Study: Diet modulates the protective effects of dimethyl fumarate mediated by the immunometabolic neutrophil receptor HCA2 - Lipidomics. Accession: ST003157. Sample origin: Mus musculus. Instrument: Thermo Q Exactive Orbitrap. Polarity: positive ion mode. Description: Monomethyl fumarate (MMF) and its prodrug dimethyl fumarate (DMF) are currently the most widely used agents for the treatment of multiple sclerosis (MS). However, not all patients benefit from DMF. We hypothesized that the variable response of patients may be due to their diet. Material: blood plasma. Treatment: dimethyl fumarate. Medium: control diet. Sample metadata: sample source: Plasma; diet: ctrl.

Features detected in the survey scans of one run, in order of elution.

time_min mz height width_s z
13.40 858.523 2.3e5 14 -
13.40 900.685 2.1e5 21 -
13.44 942.697 9.2e5 12 1
13.44 1470.908 6.4e5 12 1
13.44 631.492 5.7e5 14 1
13.44 792.592 5.3e5 14 1
13.44 641.588 5.0e5 14 1
13.44 627.537 3.9e5 21 -
13.44 1492.890 3.7e5 12 1
13.44 1487.933 2.9e5 12 -
13.44 683.503 2.2e5 27 1
13.44 626.537 2.0e5 20 -
13.49 830.649 6.4e6 13 1
13.49 824.653 3.9e6 23 1
13.49 790.658 1.6e6 13 1
13.49 628.604 8.5e5 13 1
13.49 1337.870 3.0e5 14 1
13.49 1518.906 2.5e5 16 1
13.49 1359.853 2.3e5 16 1
13.53 808.669 1.4e6 13 1
13.53 1496.923 3.6e5 16 1
13.56 850.669 1.2e6 24 -
13.56 629.513 5.9e5 14 1
13.56 548.505 4.5e5 13 1
13.56 553.461 4.4e5 10 1
13.56 569.435 3.0e5 10 1
13.59 872.654 2.4e6 19 1
13.59 894.637 3.3e5 22 1
13.61 766.574 5.8e5 12 1
13.61 765.562 5.5e5 12 -
13.61 1108.568 2.9e5 19 1
13.61 990.747 2.6e5 10 1
13.61 806.609 2.1e5 14 -
13.66 565.568 2.0e6 13 1
13.66 587.549 1.2e6 13 1
13.66 972.591 6.4e5 17 1
13.66 881.640 4.0e5 15 1
13.66 1040.579 3.9e5 17 1
13.66 761.655 3.2e5 18 1
13.68 665.588 1.1e6 18 1
13.68 810.639 7.0e5 20 -
13.68 886.594 4.2e5 18 1
13.68 921.594 3.9e5 17 1
13.68 852.647 3.8e5 20 1
13.68 908.576 3.7e5 15 1
13.68 864.612 3.6e5 16 1
13.68 796.587 2.3e5 16 1
13.77 846.638 1.1e7 17 1
13.77 831.695 2.1e6 16 1
13.77 855.623 5.2e5 15 1
13.77 853.681 5.1e5 16 1
13.77 860.578 4.7e5 15 1
13.77 882.560 3.5e5 15 1
13.77 936.607 2.5e5 17 1
13.80 868.620 2.2e6 16 1
13.80 889.640 1.2e6 18 1
13.80 639.572 5.0e5 15 1
13.80 805.637 4.2e5 16 1
13.80 1025.616 2.8e5 18 1
13.80 764.641 2.3e5 12 -
13.80 730.612 2.1e5 42 1
13.85 821.651 7.9e6 16 1
13.85 1492.888 7.2e6 13 1
13.85 1487.934 5.7e6 13 1
13.85 1514.869 1.5e6 13 1
13.85 768.930 1.3e6 13 2
13.85 1582.858 6.9e5 16 1
13.85 1515.371 4.1e5 11 1
13.85 1452.895 3.9e5 16 1
13.85 957.627 3.7e5 20 1
13.85 756.591 3.7e5 13 1
13.85 931.700 3.3e5 13 1
13.85 1503.878 3.0e5 11 2
13.85 1168.262 2.4e5 11 2
13.89 813.685 2.3e6 23 1
13.89 682.635 7.6e5 11 1
13.89 835.667 7.4e5 15 1
13.89 844.688 7.0e5 11 1
13.89 964.731 3.5e5 13 1
13.89 986.714 2.6e5 13 1
13.89 1599.846 2.6e5 13 1
13.89 634.575 2.3e5 11 -
13.89 657.508 2.2e5 13 1
13.89 717.544 2.2e5 11 1
13.89 1650.846 2.1e5 13 1
13.89 1572.829 2.1e5 13 1
13.93 691.530 6.6e5 14 1
13.93 1197.798 2.8e5 10 -
13.93 918.695 2.1e5 10 1
13.95 944.712 2.1e5 14 -
13.99 1010.724 8.4e5 13 1
13.99 629.513 6.2e5 12 1
13.99 798.601 4.5e5 20 1
13.99 662.573 4.3e5 18 -
13.99 591.572 2.3e5 13 1
13.99 756.628 2.2e5 53 -
14.02 776.619 2.9e6 20 1
14.02 693.544 2.4e6 11 1
14.02 780.592 2.0e6 13 1
14.02 667.529 1.8e6 16 1
14.02 830.608 1.2e6 11 1
14.02 805.681 7.4e5 15 1
14.02 829.682 7.3e5 16 1
14.02 688.589 6.8e5 11 1
14.02 802.577 4.3e5 13 1
14.02 671.562 4.2e5 11 1
14.02 824.558 3.5e5 13 1
14.02 852.591 3.2e5 18 1
14.02 655.529 3.1e5 13 1
14.02 709.519 2.5e5 13 1
14.02 533.457 2.1e5 10 1
14.02 653.552 2.1e5 11 -
14.04 825.657 1.8e6 20 1
14.04 874.670 1.8e6 22 1
14.09 773.656 5.7e6 21 1
14.09 768.592 6.6e5 14 1
14.09 656.621 4.2e5 12 1
14.09 896.652 3.1e5 22 -
14.09 818.675 2.6e5 8 1
14.12 795.638 1.3e6 21 1
14.12 786.639 3.7e5 20 1
14.15 506.531 3.8e5 13 1
14.15 809.679 2.4e5 19 1
14.23 802.633 1.0e7 21 1
14.23 804.591 8.2e6 15 1
14.23 826.572 1.9e6 22 1
14.23 848.557 1.5e6 13 1
14.23 824.616 1.4e6 17 1
14.23 916.543 6.8e5 13 1
14.23 984.531 5.0e5 13 1
14.23 663.573 4.9e5 15 1
14.23 892.603 4.6e5 19 1
14.23 864.650 3.1e5 21 1
14.23 1052.518 3.1e5 13 1
14.23 773.624 3.0e5 30 -
14.26 870.635 1.9e6 17 1
14.26 825.686 9.9e5 23 1
14.26 888.645 6.8e5 15 -
14.26 862.593 5.8e5 15 1
14.26 840.611 5.3e5 17 1
14.26 884.575 5.3e5 17 1
14.26 938.622 3.7e5 20 1
14.26 858.640 2.5e5 20 1
14.29 866.663 4.4e6 20 1
14.29 818.645 1.4e6 21 1
14.29 778.656 3.5e5 17 1
14.29 878.661 2.3e5 22 -
14.33 831.695 4.9e5 20 1
14.33 874.265 4.6e5 10 -
14.33 875.265 4.1e5 10 1
14.33 873.267 3.6e5 8 -
14.33 796.670 2.5e5 10 1
14.36 828.692 8.4e5 13 -
14.36 666.639 8.0e5 13 1
14.36 857.638 5.4e5 20 -
14.36 803.665 4.7e5 11 1
14.36 1203.805 3.3e5 17 1
14.36 648.628 2.2e5 13 -
14.36 1198.850 2.1e5 8 -
14.40 822.635 6.7e6 17 1
14.40 641.586 2.3e6 21 1
14.40 900.683 8.4e5 18 1
14.40 685.551 4.8e5 115 -
14.40 1181.824 4.8e5 11 1
14.40 664.456 4.5e5 40 1
14.40 690.506 3.8e5 27 1
14.40 256.300 3.3e5 194 1
14.40 704.558 3.1e5 12 -
14.40 712.489 2.6e5 83 -
14.40 936.703 2.1e5 10 1
14.43 1078.973 1.1e7 10 1
14.43 569.432 9.3e6 15 1
14.43 531.477 8.2e6 12 1
14.43 782.604 5.9e6 12 1
14.43 1083.928 5.5e6 12 1
14.43 576.534 2.0e6 20 1
14.43 535.471 1.1e6 13 1
14.43 492.441 8.3e5 12 1
14.43 832.620 8.2e5 12 1
14.43 479.409 8.0e5 10 1
14.43 1121.963 7.9e5 13 1
14.43 844.618 7.7e5 20 1
14.43 744.590 4.4e5 15 1
14.43 1099.902 4.2e5 17 1
14.43 894.556 3.6e5 12 1
14.43 401.340 3.3e5 10 -
14.43 962.543 2.7e5 10 -
14.43 603.571 2.2e5 10 -
14.48 748.620 5.0e6 29 1
14.48 591.495 4.4e6 13 1
14.48 792.631 7.1e5 17 1
14.48 770.602 5.3e5 36 -
14.48 752.639 4.6e5 14 1
14.48 756.589 4.3e5 16 1
14.48 957.625 4.0e5 19 1
14.48 1025.613 3.0e5 19 -
14.48 586.541 2.4e5 14 -
14.53 986.720 5.6e6 12 1
14.53 821.649 3.7e6 23 -
14.53 1147.981 2.2e6 15 1
14.53 730.574 2.0e6 15 1
14.53 889.638 9.9e5 17 1
14.53 640.623 8.0e5 12 -
14.53 1008.701 5.1e5 12 1
14.53 774.539 2.9e5 14 1
14.53 770.646 2.7e5 22 -
14.53 686.554 2.3e5 34 -
14.58 612.556 7.2e6 12 1
14.58 1212.034 2.9e6 12 1
14.58 662.571 1.1e6 16 1
14.58 633.485 1.0e6 12 -
14.58 313.273 7.8e5 15 -
14.58 685.498 6.4e5 12 1
14.58 627.533 4.2e5 12 -
14.58 838.592 4.0e5 12 1
14.58 752.557 3.5e5 15 -
14.58 693.542 2.6e5 17 1
14.58 935.723 2.3e5 17 -
14.63 667.526 4.1e6 12 1
14.63 828.587 2.8e6 16 1
14.63 339.289 2.5e6 12 1
14.63 659.500 2.3e6 12 -
14.63 665.586 1.9e6 16 1
14.63 850.569 1.8e6 16 -
14.63 719.557 7.9e5 9 -
14.63 918.557 6.9e5 12 -
14.63 621.544 6.4e5 12 -
14.63 854.659 6.3e5 18 1
14.63 972.733 4.6e5 12 -
14.63 714.602 2.6e5 9 -
14.68 796.618 1.3e6 20 1
14.74 1456.200 1.0e7 8 1
14.74 774.636 8.7e6 23 1
14.74 850.666 7.9e6 27 1
14.74 802.572 2.1e6 13 1
14.74 872.649 1.6e6 14 1
14.74 1430.187 1.2e6 14 1
14.74 893.622 1.1e6 23 -
14.74 1107.616 8.8e5 29 -
14.74 985.656 5.4e5 23 -
14.74 820.617 4.1e5 23 -
14.74 914.618 3.3e5 17 -
14.78 846.632 6.0e6 23 1
14.78 1593.263 4.4e6 10 1
14.78 798.636 3.8e6 17 1
14.78 851.636 3.4e6 20 1
14.78 828.642 3.2e6 17 1
14.78 1310.491 3.2e6 14 1
14.78 971.639 3.1e6 23 1
14.78 813.786 2.3e6 14 -
14.78 1310.993 2.2e6 14 -
14.78 1643.279 1.7e6 14 1
14.78 1615.243 1.6e6 14 1
14.78 917.671 1.2e6 26 1
14.78 920.643 1.1e6 26 -
14.78 1691.325 1.1e6 11 1
14.78 1637.227 1.1e6 10 1
14.78 1284.494 9.3e5 14 2
14.78 1619.278 8.6e5 10 1
14.78 1784.314 8.1e5 14 1
14.78 872.730 8.0e5 14 -
14.78 904.152 7.9e5 14 -
14.78 916.677 7.6e5 13 -
14.78 1247.486 6.9e5 11 2
14.78 1283.498 6.1e5 11 -
14.78 2450.898 5.4e5 17 -
14.78 1610.296 5.3e5 11 1
14.78 832.582 4.2e5 54 -
14.78 1041.633 2.9e5 23 -
14.81 1648.841 7.1e6 11 1
14.81 876.681 7.1e6 14 1
14.81 1275.995 5.3e6 14 2
14.81 1716.326 5.3e6 11 1
14.81 836.164 3.7e6 17 1
14.81 1637.329 2.7e6 11 1
14.81 1776.396 2.3e6 9 -
14.81 1659.308 2.2e6 11 1
14.81 1637.850 2.0e6 11 2
14.81 744.625 2.0e6 20 1
14.81 795.672 1.9e6 11 1
14.81 776.590 1.8e6 17 1
14.81 2056.183 1.8e6 7 -
14.81 1231.012 1.6e6 11 2
14.81 1682.335 1.6e6 11 2
14.81 2298.590 1.5e6 11 -
14.81 1716.827 1.4e6 11 1
14.81 815.768 1.1e6 14 -
14.81 1343.985 7.4e5 14 2
14.81 1378.477 7.2e5 14 -
14.81 1273.993 6.8e5 11 -
14.81 1270.988 6.5e5 11 2
14.81 718.608 6.1e5 17 -
14.81 1691.831 6.0e5 11 2
14.81 1654.323 5.9e5 11 -
14.81 1679.318 5.5e5 11 -
14.81 860.650 4.1e5 23 -
14.81 766.607 2.8e5 25 -
14.85 1506.898 7.3e6 14 1
14.85 962.718 3.8e6 14 1
14.85 1577.620 1.4e6 11 2
14.85 1182.273 1.0e6 12 2
14.85 1995.450 9.1e5 11 1
14.85 1588.610 8.6e5 11 2
14.85 1545.264 7.0e5 10 -
14.85 1172.287 3.8e5 12 -
14.85 1180.665 3.8e5 17 -
14.92 732.589 2.0e6 14 1
14.92 808.621 1.2e6 30 -
14.92 898.667 7.4e5 23 1
14.92 988.632 2.9e5 26 -
14.97 994.724 2.1e6 12 1
14.97 1482.217 2.0e6 13 1
14.97 664.587 1.4e6 12 -
14.97 1625.286 1.4e6 12 -
14.97 629.549 1.4e6 16 1
14.97 1039.627 1.3e6 26 1
14.97 890.662 1.2e6 19 1
14.97 794.641 9.0e5 41 -
14.97 921.648 5.8e5 26 -
14.97 1108.617 4.7e5 32 -
14.97 961.610 4.4e5 29 -
14.97 1175.606 3.4e5 14 -
14.97 1281.841 3.2e5 21 1
14.97 902.697 2.2e5 17 -
15.02 812.614 8.6e6 17 1
15.02 838.628 4.0e6 21 1
15.02 1622.328 3.1e6 12 1
15.02 669.542 2.8e6 12 1
15.02 842.662 1.9e6 37 -
15.02 880.601 1.5e6 17 1
15.02 1600.353 9.1e5 9 1
15.02 823.158 6.5e5 12 -
15.02 906.616 6.3e5 23 1
15.02 864.644 4.7e5 40 1
15.02 1690.312 3.7e5 12 -
15.02 844.670 3.5e5 33 -
15.02 770.641 3.1e5 17 -
15.02 576.570 3.0e5 12 -
15.07 877.638 6.1e6 17 1
15.07 643.527 5.1e6 12 1
15.07 603.534 2.5e6 14 -
15.07 1596.309 2.5e6 9 1
15.07 638.572 2.1e6 12 -
15.07 1430.187 2.0e6 12 1
15.07 825.622 9.2e5 14 1
15.07 819.694 9.0e5 14 1
15.07 894.627 7.7e5 31 1
15.07 1599.270 7.4e5 21 -
15.07 778.574 6.7e5 12 1
15.07 1216.492 6.3e5 12 -
15.07 616.563 4.9e5 12 -
15.07 771.640 4.8e5 12 -
15.07 959.640 4.4e5 14 1
15.07 800.553 3.4e5 14 -
15.07 810.153 3.4e5 12 -
15.07 615.570 2.9e5 12 -
15.07 1030.599 2.6e5 23 -
15.12 641.586 4.4e6 14 1
15.12 822.632 4.2e6 17 1
15.12 804.587 3.5e6 14 1
15.12 756.590 3.4e6 14 1
15.12 787.609 2.0e6 16 -
15.12 933.715 1.9e6 14 1
15.12 826.568 1.7e6 14 1
15.12 945.626 1.7e6 20 1
15.12 1013.612 1.1e6 17 1
15.12 1569.267 1.1e6 12 1
15.12 601.516 1.0e6 11 1
15.12 1613.232 7.3e5 9 1
15.12 894.558 7.1e5 14 1
15.12 1591.246 7.0e5 12 1
15.12 867.609 6.3e5 14 1
15.12 750.575 5.7e5 17 1
15.12 1081.599 5.0e5 22 1
15.12 670.634 4.8e5 11 -
15.12 861.686 4.8e5 14 -
15.12 1618.274 4.2e5 14 -
15.12 769.657 4.0e5 14 -
15.12 928.758 3.9e5 34 1
15.12 1149.589 3.6e5 20 1
15.12 854.666 3.5e5 9 1
15.12 1030.533 2.9e5 9 -
15.12 1003.581 2.5e5 14 -
15.12 1095.620 2.4e5 17 -
15.12 846.717 2.2e5 11 -
15.16 1619.327 2.8e6 11 1
15.16 839.700 1.9e6 17 1
15.16 633.507 5.9e5 17 1
15.16 962.542 5.2e5 11 1
15.16 800.622 4.1e5 25 -
15.16 628.551 4.0e5 17 -
15.16 907.697 3.6e5 16 -
15.16 830.601 2.5e5 23 -
15.21 810.682 9.2e6 10 1
15.21 630.618 5.9e6 13 1
15.21 668.595 4.6e6 11 1
15.21 892.680 2.2e6 19 1
15.21 628.603 1.9e6 11 1
15.21 1642.339 1.6e6 8 1
15.21 852.684 1.2e6 42 1
